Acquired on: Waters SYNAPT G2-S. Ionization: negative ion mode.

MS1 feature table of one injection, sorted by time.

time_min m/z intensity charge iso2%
14.61 600.748 3.8e2 - -
14.61 399.871 3.4e2 - -
14.61 458.797 3.1e2 - -
14.61 676.793 2.5e2 - -
14.61 598.851 2.0e2 - -
14.61 418.812 1.9e2 - -
14.61 602.727 1.7e2 - -
14.61 208.867 1.7e2 - -
14.62 186.929 2.9e2 - -
14.62 400.868 2.6e2 - -
14.62 160.893 2.1e2 - -
14.62 266.834 2.0e2 - -
14.64 644.713 3.9e2 - -
14.64 194.925 3.1e2 - -
14.64 712.703 3.0e2 - -
14.64 432.807 2.4e2 - -
14.64 630.685 2.4e2 - -
14.64 248.887 1.9e2 - -
14.64 564.781 1.6e2 - -
14.67 644.720 4.3e2 - -
14.67 406.826 3.9e2 - -
14.67 411.792 2.4e2 - -
14.67 178.933 2.1e2 - -
14.67 817.636 2.0e2 - -
14.69 274.877 2.8e2 - -
14.69 586.855 2.1e2 - -
14.69 748.685 2.0e2 - -
14.69 407.846 1.9e2 - -
14.69 620.732 1.9e2 - -
14.69 294.887 1.7e2 - -
14.70 224.940 5.1e2 - -
14.70 608.806 2.3e2 - -
14.72 582.776 3.1e2 - -
14.72 295.831 3.0e2 - -
14.72 680.664 2.3e2 - -
14.72 602.751 2.1e2 - -
14.72 544.824 2.1e2 - -
14.72 618.796 1.9e2 - -
14.72 766.661 1.9e2 - -
14.72 717.715 1.5e2 - -
14.74 576.733 5.6e2 - -
14.74 463.774 3.0e2 - -
14.74 508.744 2.9e2 - -
14.74 558.788 2.6e2 - -
14.74 279.855 2.2e2 - -
14.74 500.791 2.1e2 - -
14.74 444.767 1.8e2 - -
14.76 330.806 3.0e2 - -
14.77 413.797 3.6e2 - -
14.77 660.719 3.5e2 - -
14.77 461.775 2.3e2 - -
14.77 446.804 2.1e2 - -
14.77 164.896 2.0e2 - -
14.77 342.815 1.9e2 - -
14.79 264.872 1.9e2 - -
14.81 682.700 2.8e2 - -
14.81 662.712 2.4e2 - -
14.81 580.837 2.1e2 - -
14.81 461.839 2.0e2 - -
14.85 284.267 2.9e2 - -
14.85 529.825 2.6e2 - -
14.85 212.915 2.3e2 - -
14.87 650.764 3.1e2 - -
14.87 722.662 2.0e2 - -
14.89 613.782 3.6e2 - -
14.89 676.689 2.6e2 - -
14.89 178.949 2.5e2 - -
